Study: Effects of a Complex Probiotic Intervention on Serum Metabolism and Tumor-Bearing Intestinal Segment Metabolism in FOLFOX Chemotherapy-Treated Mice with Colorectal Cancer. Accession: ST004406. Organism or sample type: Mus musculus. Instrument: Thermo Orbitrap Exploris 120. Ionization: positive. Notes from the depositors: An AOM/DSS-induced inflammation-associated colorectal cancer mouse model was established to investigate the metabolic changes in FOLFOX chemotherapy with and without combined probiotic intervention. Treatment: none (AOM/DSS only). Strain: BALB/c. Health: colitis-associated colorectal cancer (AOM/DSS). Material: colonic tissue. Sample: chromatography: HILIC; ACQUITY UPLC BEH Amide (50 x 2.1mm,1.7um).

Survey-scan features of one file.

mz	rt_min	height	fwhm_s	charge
462.296	2.01	2.4e6	3	1
289.150	2.01	1.9e6	3	-
708.394	2.01	1.8e6	3	1
174.098	2.01	1.8e6	4	-
492.285	2.01	1.4e6	3	-
478.269	2.01	1.3e6	3	-
426.261	2.01	1.1e6	3	-
127.098	2.01	1.0e6	6	-
212.054	2.01	1.0e6	5	-
554.418	2.01	5.7e5	3	-
315.109	2.01	5.3e5	20	-
341.143	2.01	4.1e5	3	-
377.280	2.01	3.9e5	7	-
272.124	2.01	3.4e5	3	-
271.140	2.01	3.4e5	3	-
410.290	2.01	3.4e5	5	-
198.062	2.02	6.4e5	4	-
402.206	2.02	5.3e5	5	-
376.222	2.02	4.8e5	6	-
181.133	2.02	4.3e5	17	-
552.402	2.02	4.3e5	3	-
536.335	2.02	3.1e5	3	-
426.298	2.03	1.1e6	3	-
186.112	2.03	1.0e6	5	-
178.089	2.03	5.3e5	4	-
217.118	2.03	5.1e5	5	-
168.077	2.03	4.5e5	4	-
324.191	2.03	4.1e5	3	-
241.154	2.03	3.9e5	7	-
110.071	2.03	3.3e5	23	-
661.306	2.03	3.0e5	5	-
309.041	2.04	2.2e6	12	-
302.207	2.04	1.8e6	3	-
140.002	2.04	1.5e6	7	-
181.028	2.04	1.5e6	9	-
286.201	2.04	1.4e6	4	1
526.387	2.04	7.4e5	3	-
354.200	2.04	7.0e5	5	-
370.174	2.04	6.5e5	5	-
351.214	2.04	5.9e5	4	-
258.108	2.04	4.8e5	4	-
367.188	2.04	4.8e5	4	-
199.999	2.04	3.6e5	7	-
308.048	2.06	3.3e6	13	-
374.290	2.06	1.2e6	3	-
412.282	2.06	9.7e5	3	-
102.102	2.06	8.7e5	3	-
70.029	2.06	5.2e5	15	-
214.118	2.06	4.0e5	11	-
385.343	2.07	1.8e6	3	1
387.358	2.07	1.1e6	3	-
562.349	2.07	7.0e5	3	-
261.144	2.07	4.0e5	6	-
261.095	2.07	3.8e5	4	-
392.022	2.07	3.5e5	9	-
382.259	2.07	3.2e5	3	-
310.174	2.08	2.7e6	3	-
326.148	2.08	2.5e6	3	-
383.327	2.08	2.4e6	3	1
108.055	2.08	1.5e6	15	-
213.160	2.08	9.3e5	3	-
344.243	2.08	7.5e5	3	-
541.339	2.08	5.6e5	3	-
257.074	2.08	5.1e5	5	-
556.273	2.08	5.0e5	3	-
123.055	2.08	4.3e5	11	-
257.149	2.08	4.3e5	5	-
88.050	2.08	3.8e5	20	-
87.055	2.08	3.8e5	21	-
185.165	2.08	3.8e5	6	-
365.316	2.08	3.7e5	3	-
539.323	2.08	3.6e5	3	-
322.176	2.08	3.4e5	3	-
312.139	2.08	3.1e5	3	-
169.133	2.08	3.0e5	15	-
160.133	2.09	4.0e6	4	1
114.066	2.09	1.7e6	23	-
274.274	2.09	1.6e6	3	-
457.204	2.09	8.8e5	4	-
273.048	2.09	8.8e5	5	-
784.584	2.09	8.3e5	4	1
783.573	2.09	7.3e5	11	-
276.134	2.09	6.5e5	3	-
113.071	2.09	6.3e5	21	-
786.600	2.09	6.1e5	12	-
732.553	2.09	5.9e5	13	-
116.070	2.09	5.5e5	37	-
811.604	2.09	5.2e5	4	1
759.573	2.09	5.2e5	11	-
199.108	2.09	4.9e5	7	-
808.585	2.09	4.8e5	4	-
304.300	2.09	4.2e5	4	-
549.230	2.09	4.1e5	5	-
88.087	2.09	4.0e5	7	-
806.569	2.09	3.8e5	5	-
393.225	2.10	3.3e6	6	1
152.057	2.10	3.3e6	5	1
134.027	2.10	2.1e6	5	-
349.097	2.10	1.8e6	4	1
409.199	2.10	1.5e6	3	1
